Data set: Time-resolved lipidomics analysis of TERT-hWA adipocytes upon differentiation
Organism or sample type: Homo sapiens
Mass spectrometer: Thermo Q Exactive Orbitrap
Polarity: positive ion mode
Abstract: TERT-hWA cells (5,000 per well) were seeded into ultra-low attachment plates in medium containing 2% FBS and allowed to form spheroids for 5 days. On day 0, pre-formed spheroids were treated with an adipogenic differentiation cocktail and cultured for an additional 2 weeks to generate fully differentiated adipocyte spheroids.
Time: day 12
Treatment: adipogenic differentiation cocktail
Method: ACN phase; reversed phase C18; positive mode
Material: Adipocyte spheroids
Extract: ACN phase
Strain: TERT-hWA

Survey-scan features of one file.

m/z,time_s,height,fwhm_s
392.229,1298,5.0e4,58
341.267,1298,4.8e4,125
253.120,1298,4.1e4,27
897.732,1301,7.0e4,16
429.320,1303,5.9e4,406
344.035,1303,5.0e4,27
674.775,1303,4.2e4,21
402.358,1306,5.7e4,292
300.181,1309,5.1e4,125
378.322,1309,4.3e4,19
850.787,1311,1.4e5,21
855.742,1311,1.4e5,21
279.180,1311,4.6e4,104
631.810,1311,4.6e4,21
289.178,1311,4.5e4,72
470.813,1314,6.0e4,96
286.165,1314,5.1e4,19
357.204,1314,4.2e4,50
408.231,1317,4.7e4,29
407.280,1317,4.7e4,21
606.788,1319,5.2e4,34
400.903,1319,5.0e4,98
346.032,1319,4.7e4,59
492.442,1322,6.4e4,50
304.212,1322,5.2e4,37
432.919,1322,4.8e4,40
287.962,1322,4.5e4,72
343.116,1322,4.4e4,21
468.890,1322,4.4e4,27
285.243,1325,5.9e4,228
750.560,1325,5.5e4,27
326.254,1325,4.9e4,93
456.230,1325,4.7e4,56
833.243,1325,4.3e4,24
612.880,1325,4.2e4,32
829.727,1327,6.3e4,11
824.769,1327,5.6e4,16
538.146,1327,5.0e4,53
322.296,1327,4.6e4,32
555.177,1330,4.8e4,67
341.267,1335,4.6e4,11
398.888,1335,4.0e4,19
368.883,1338,4.9e4,16
387.136,1338,4.1e4,19
684.804,1343,8.5e4,918
381.341,1343,5.3e4,170
750.559,1343,5.0e4,37
334.223,1343,4.5e4,51
457.350,1346,5.8e4,24
672.779,1346,4.2e4,37
348.202,1346,3.9e4,16
463.131,1349,5.6e4,106
357.204,1349,5.2e4,72
352.234,1349,5.0e4,35
267.232,1349,4.5e4,56
297.279,1349,4.2e4,21
344.035,1351,5.1e4,35
276.145,1351,4.9e4,35
674.775,1351,4.9e4,27
538.146,1351,4.4e4,19
1032.772,1351,4.2e4,16
330.264,1354,5.0e4,51
845.800,1354,4.7e4,48
268.199,1354,4.6e4,16
363.311,1354,4.4e4,35
421.889,1357,5.3e4,162
427.246,1357,5.1e4,143
613.184,1357,4.9e4,93
319.285,1359,5.0e4,130
359.859,1359,4.4e4,13
300.254,1362,4.8e4,77
307.152,1362,4.1e4,19
462.147,1367,5.4e4,24
560.424,1367,5.0e4,43
803.544,1367,4.7e4,24
274.171,1370,6.5e4,550
377.269,1370,5.8e4,130
820.779,1370,5.5e4,64
291.194,1370,5.2e4,101
392.229,1370,5.1e4,24
355.173,1370,5.0e4,64
365.346,1370,4.7e4,24
320.244,1373,6.0e4,353
604.790,1373,5.5e4,29
538.164,1375,5.3e4,53
367.210,1375,5.1e4,42
268.155,1375,5.0e4,34
289.178,1375,4.9e4,40
628.194,1375,4.9e4,80
601.472,1375,4.6e4,109
909.789,1378,7.6e4,34
300.114,1378,5.0e4,183
353.194,1378,4.8e4,88
904.833,1380,7.8e4,37
830.808,1380,5.5e4,85
385.293,1380,5.3e4,61
322.296,1380,5.2e4,19
307.304,1380,4.8e4,24
626.213,1383,6.0e4,138
300.181,1386,6.4e4,124
295.943,1386,5.8e4,367
407.280,1386,5.1e4,34
752.792,1391,7.6e4,693
538.800,1394,5.3e4,19
563.371,1402,5.3e4,98
268.199,1402,4.7e4,37
344.186,1404,5.1e4,24
267.269,1404,4.7e4,37
359.859,1404,4.5e4,29
348.202,1407,5.1e4,95
341.267,1410,5.3e4,64
300.114,1410,5.3e4,26
346.032,1410,4.6e4,77
322.295,1410,4.5e4,29
284.222,1410,4.0e4,19
319.284,1412,5.2e4,13
291.157,1412,5.0e4,103
330.264,1412,4.9e4,146
585.478,1412,4.4e4,21
456.230,1415,5.7e4,175
392.229,1415,5.4e4,24
833.243,1415,4.5e4,19
281.211,1415,3.9e4,21
548.829,1418,1.3e5,949
269.075,1418,6.3e4,942
277.215,1418,4.8e4,26
672.526,1420,5.1e4,40
371.102,1423,5.1e4,42
273.139,1423,4.6e4,87
304.212,1423,4.4e4,69
321.241,1426,6.3e4,146
295.943,1426,4.7e4,24
276.145,1426,4.5e4,56
631.809,1431,6.3e4,40
429.319,1433,6.6e4,11
750.559,1433,5.8e4,66
328.248,1433,5.3e4,180
536.803,1436,6.3e4,310
258.207,1436,5.0e4,146
635.880,1436,4.7e4,19
307.152,1436,3.9e4,26
432.919,1439,4.1e4,24
300.114,1441,5.9e4,24
305.172,1441,4.9e4,109
489.877,1441,4.6e4,69
672.778,1441,4.3e4,24
281.211,1444,4.4e4,24
271.227,1447,6.1e4,350
441.211,1447,6.0e4,122
283.973,1447,5.0e4,24
252.051,1447,4.7e4,29
341.094,1449,5.7e4,69
514.876,1449,5.6e4,40
283.175,1449,5.3e4,215
665.461,1449,5.0e4,48
560.424,1452,4.8e4,34
408.332,1452,4.4e4,16
305.245,1455,7.7e4,597
322.223,1455,5.5e4,11
427.246,1455,5.0e4,124
279.194,1455,4.9e4,32
344.035,1457,5.6e4,164
478.927,1457,5.5e4,19
604.790,1457,4.6e4,66
352.103,1460,5.8e4,53
628.193,1460,5.4e4,21
257.211,1460,4.5e4,24
830.808,1465,5.2e4,24
820.778,1465,5.0e4,58
558.858,1468,1.4e5,912
386.152,1468,1.3e5,1364
371.885,1468,5.0e4,50
301.988,1468,4.7e4,16
336.238,1468,4.2e4,19
295.190,1470,5.4e4,95
402.358,1473,5.5e4,66
407.279,1473,5.4e4,87
688.522,1473,5.4e4,40
613.184,1473,5.0e4,29
505.864,1476,1.3e5,1256
341.094,1476,5.7e4,19
369.298,1476,5.6e4,74
319.284,1476,5.0e4,74
385.293,1476,4.7e4,40
261.131,1478,7.1e4,679
367.210,1478,5.1e4,37
291.194,1478,4.8e4,64
324.275,1481,1.4e5,927
295.943,1481,5.6e4,45
329.230,1481,5.6e4,101
300.254,1481,5.1e4,66
352.234,1484,6.1e4,148
832.242,1484,5.6e4,122
344.186,1484,5.4e4,34
363.930,1486,1.1e5,918
300.114,1486,4.8e4,26
322.223,1486,4.5e4,13
429.319,1489,6.3e4,95
276.145,1489,4.7e4,32
563.822,1492,5.9e4,135
441.210,1492,5.3e4,11
974.815,1492,5.1e4,95
421.889,1492,5.0e4,71
641.839,1497,9.6e4,947
392.229,1497,5.3e4,56
568.325,1497,4.9e4,19
273.139,1497,4.9e4,42
613.184,1500,5.6e4,21
307.152,1500,4.6e4,45
538.164,1502,5.1e4,79
457.350,1502,4.9e4,27
256.155,1502,4.3e4,16
845.800,1505,4.8e4,32
286.165,1505,4.8e4,32
680.867,1508,6.0e4,169
556.944,1508,5.4e4,408
359.859,1508,5.1e4,37
585.477,1508,4.3e4,24
291.157,1510,4.9e4,48
344.186,1513,5.4e4,13
688.202,1513,4.2e4,37
268.199,1516,5.0e4,48
329.230,1516,4.6e4,34
314.269,1518,1.8e5,1055
626.213,1518,6.4e4,93
305.172,1518,5.0e4,50
536.803,1521,5.9e4,82
336.238,1521,5.2e4,13
439.872,1523,6.1e4,199
378.322,1523,5.0e4,21
638.657,1523,4.7e4,32
688.522,1526,4.8e4,19
310.200,1529,6.9e4,284
588.553,1529,5.8e4,140
307.152,1529,5.3e4,40
352.103,1529,4.4e4,13
253.105,1531,6.2e4,249
371.101,1534,5.6e4,29
670.838,1537,6.1e4,129
571.437,1537,4.7e4,40
306.243,1539,6.2e4,957
322.296,1539,5.4e4,114
488.956,1542,7.7e4,679
300.181,1542,6.3e4,85
311.295,1542,4.8e4,21
341.267,1542,4.4e4,21
300.114,1545,5.6e4,56
334.332,1547,5.1e4,69
585.478,1547,4.8e4,21
362.227,1547,4.7e4,37
273.139,1550,5.6e4,47
462.147,1550,5.4e4,29
330.191,1553,4.6e4,19
391.311,1555,4.5e4,45
513.372,1558,8.9e4,831
301.988,1558,5.4e4,32
538.801,1563,5.7e4,172
291.194,1563,5.3e4,32
429.319,1563,5.0e4,26
300.254,1566,5.6e4,32
369.298,1566,5.4e4,53
348.202,1566,4.9e4,101
405.264,1568,5.1e4,32
425.907,1568,5.0e4,29
357.204,1571,5.7e4,50
289.178,1571,5.7e4,185
538.146,1571,5.4e4,55
498.401,1571,5.0e4,50
330.264,1571,5.0e4,32
818.781,1574,5.6e4,34
312.363,1574,5.3e4,37
279.194,1574,5.1e4,114
371.101,1576,5.6e4,16
555.177,1576,5.4e4,212
297.206,1579,4.8e4,29
346.032,1582,5.4e4,156
355.173,1582,5.1e4,145
631.810,1582,4.8e4,29
292.176,1582,4.4e4,29
422.327,1584,1.7e5,783
562.521,1584,8.9e4,417
310.201,1584,6.4e4,71
272.259,1584,6.0e4,259
286.165,1584,5.7e4,127
456.230,1584,5.7e4,58
555.467,1587,4.7e4,21
300.114,1589,5.5e4,45
319.225,1592,1.7e5,1025
560.424,1592,5.6e4,53
268.212,1597,1.2e5,972
353.194,1597,6.3e4,372
409.918,1600,4.9e4,37
276.262,1600,4.2e4,24
257.211,1603,5.8e4,29
601.472,1605,6.7e4,145
339.178,1605,6.5e4,249
628.194,1605,5.7e4,77
326.254,1608,6.7e4,185
460.306,1608,5.2e4,13
336.238,1608,4.7e4,50
402.358,1611,5.9e4,124
833.242,1611,5.4e4,53
585.476,1611,5.4e4,103
371.101,1613,5.7e4,53
364.257,1613,4.7e4,24
258.207,1616,6.0e4,132
688.201,1616,5.3e4,45
378.321,1616,5.0e4,45
257.190,1618,1.5e5,611
326.269,1621,1.0e5,619
353.157,1621,8.6e4,791
538.164,1621,8.0e4,356
480.158,1621,7.8e4,850
290.953,1621,7.6e4,124
321.241,1621,7.5e4,449
286.202,1621,7.4e4,971
359.859,1621,6.7e4,285
362.227,1621,6.4e4,174
594.602,1621,6.3e4,140
384.347,1621,5.4e4,26
536.803,1621,5.2e4,42
255.196,1624,1.2e5,834
317.305,1624,9.3e4,794
348.202,1624,7.2e4,370
832.242,1624,6.1e4,208
658.511,1626,1.4e5,983
321.206,1626,7.4e4,688
628.193,1626,6.0e4,66
334.837,1626,5.8e4,82
441.211,1626,5.7e4,100
400.885,1626,5.2e4,37
546.344,1629,1.5e5,494
265.142,1629,9.5e4,794
347.890,1629,8.5e4,227
389.346,1629,7.9e4,645
448.351,1629,7.3e4,486
300.181,1629,7.1e4,227
322.869,1629,6.7e4,161
279.194,1629,5.3e4,93
265.217,1632,1.8e5,786
281.165,1632,1.3e5,621
291.872,1632,6.1e4,111
364.175,1632,5.6e4,40
429.844,1632,5.4e4,42
330.170,1634,9.4e4,470
316.175,1634,8.5e4,669
463.132,1634,6.6e4,206
470.812,1634,6.5e4,423
277.216,1634,5.5e4,45
287.148,1634,5.1e4,34
344.186,1634,4.9e4,24
272.222,1637,6.8e4,1209
283.175,1637,5.9e4,201
306.264,1637,5.3e4,18
349.237,1640,6.5e4,296
334.186,1642,1.4e5,682
433.332,1642,1.2e5,470
267.269,1642,6.2e4,87
336.238,1642,5.7e4,42
365.194,1642,5.7e4,37
405.264,1642,5.7e4,42
520.437,1642,5.6e4,29
284.222,1642,5.0e4,37
290.160,1645,1.2e5,483
288.225,1645,8.9e4,528
328.248,1645,6.0e4,158
301.163,1645,6.0e4,442
408.332,1645,5.2e4,40
344.035,1645,5.2e4,93
289.932,1648,1.4e5,254
338.269,1648,1.3e5,491
391.258,1648,6.7e4,563
291.157,1648,5.8e4,90
314.196,1650,1.4e5,765
256.264,1650,1.4e5,807
320.872,1650,9.3e4,217
476.419,1650,6.3e4,124
460.306,1650,5.9e4,11
304.212,1650,5.1e4,66
341.195,1653,8.6e4,542
319.285,1653,6.5e4,248
311.295,1653,5.9e4,111
256.162,1653,5.8e4,50
261.243,1656,1.2e5,788
554.177,1656,1.2e5,876
306.191,1656,9.2e4,727
267.232,1656,6.9e4,497
352.234,1656,6.7e4,32
300.254,1656,5.6e4,61
280.176,1656,5.4e4,53
341.268,1656,5.3e4,34
616.816,1656,5.1e4,32
279.232,1658,1.6e5,868
284.295,1658,1.5e5,975
295.227,1658,1.1e5,640
320.207,1658,1.0e5,690
303.290,1658,9.9e4,735
585.450,1658,7.2e4,153
295.190,1658,6.8e4,444
367.210,1658,5.7e4,95
